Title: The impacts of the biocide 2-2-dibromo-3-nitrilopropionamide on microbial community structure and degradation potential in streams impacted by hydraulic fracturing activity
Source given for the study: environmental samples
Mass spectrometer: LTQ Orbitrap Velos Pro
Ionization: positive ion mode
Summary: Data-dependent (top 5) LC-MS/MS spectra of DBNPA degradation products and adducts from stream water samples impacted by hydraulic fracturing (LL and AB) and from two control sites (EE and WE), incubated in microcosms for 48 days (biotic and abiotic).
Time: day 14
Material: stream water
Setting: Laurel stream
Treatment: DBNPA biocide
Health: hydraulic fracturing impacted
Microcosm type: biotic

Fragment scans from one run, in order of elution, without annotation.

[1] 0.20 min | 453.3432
435.3329	100
436.3363	47
209.1649	35
336.2280	23
226.1913	11
210.1488	8
337.2314	7
210.1681	6
417.3224	5

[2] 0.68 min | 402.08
357.0722	100
370.2422	68
384.0709	17
384.8031	14
340.0448	14
331.0722	10
202.1079	8
369.2421	8
338.2163	7
305.3061	7

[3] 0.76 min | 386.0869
369.0800	100
369.2384	20
351.0693	12
355.2227	6
368.0769	5
337.2123	5

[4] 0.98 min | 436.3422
337.2318	100
336.2284	52
226.1915	47
418.3261	44
227.1950	34
391.2847	21
209.1647	19
210.1487	15
210.1683	14
417.3216	10

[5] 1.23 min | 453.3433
435.3329	100
436.3363	44
209.1649	36
336.2280	22
226.1913	12
210.1488	9
337.2314	6
210.1681	6
417.3221	5

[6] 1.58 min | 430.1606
341.0596	100
387.0650	90
235.1226	47
385.0497	36
339.0439	34
281.1281	26
384.9236	22
233.1272	20
237.1202	17
279.1326	11

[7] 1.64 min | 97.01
78.9969	100
97.0075	10
60.9864	4

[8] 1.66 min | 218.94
218.9426	100
200.9321	63
120.0236	45
138.0342	3

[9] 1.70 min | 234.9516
120.0236	100
234.9517	32
216.9411	23
138.0342	8

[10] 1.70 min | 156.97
120.0236	100
138.9638	78
138.0342	7

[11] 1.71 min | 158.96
140.9529	100
158.9635	92
120.0237	64
106.9920	7
116.9764	6
118.0080	5
132.0238	4
138.0342	4

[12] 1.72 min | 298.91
298.9086	100
280.8980	60
120.0236	20
138.0342	2

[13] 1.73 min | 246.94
246.9375	100
228.9269	61
120.0236	36
138.0342	3
238.1466	2

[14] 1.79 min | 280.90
120.0236	100
280.8995	57
262.8876	23
271.8857	12
238.9297	5
138.0342	5
220.9192	4

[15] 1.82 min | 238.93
120.0236	100
220.9192	76
238.9296	73
212.9321	12
194.9213	11
197.9013	8
230.9426	7
138.0342	5
220.9453	5
211.9901	4

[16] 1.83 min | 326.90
326.9036	100
308.8930	63
120.0236	13
298.9089	2

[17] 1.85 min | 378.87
378.8755	100
360.8654	60
120.0236	16
360.8464	9
368.8725	3
350.8617	2

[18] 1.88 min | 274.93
274.9323	100
256.9219	69
120.0236	20

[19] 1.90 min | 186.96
120.0236	100
168.9477	41
186.9583	36
158.9634	16
157.9794	6
176.9739	4
138.0342	4

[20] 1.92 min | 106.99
78.9970	100
97.0076	11
60.9865	3

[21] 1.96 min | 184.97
120.0236	100
166.9587	66
184.9694	62
140.9528	5
158.9635	5
179.9477	4
138.0342	4

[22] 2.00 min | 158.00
106.9920	100
120.0237	100
116.9764	96
139.9635	9
78.9970	5
140.1072	4
138.0342	4

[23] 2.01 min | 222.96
222.9609	100
204.9504	77
120.0236	58
194.9661	4
219.9300	4
210.9248	4
208.9391	3

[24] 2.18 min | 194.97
194.9661	100
176.9556	70
120.0237	48
138.0342	7

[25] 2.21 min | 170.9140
120.0236	100
170.9141	18
138.0343	4

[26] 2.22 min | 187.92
120.0236	100
169.9062	45
187.9167	20
138.0341	5

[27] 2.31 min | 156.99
138.9638	100
120.0237	62
138.0343	4

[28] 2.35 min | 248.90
120.0236	100
230.9231	10
231.8620	9
138.0342	5
237.8925	4

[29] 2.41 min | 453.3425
435.3336	100
436.3370	45
209.1652	34
336.2285	22
226.1917	11
120.0238	7
210.1491	7
337.2318	6
210.1685	5
417.3230	5

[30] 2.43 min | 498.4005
480.8128	100
480.7274	84
138.0344	24
453.8280	23
471.8355	18
435.6875	14
362.8248	14
453.7000	13
457.7910	11
479.7358	9
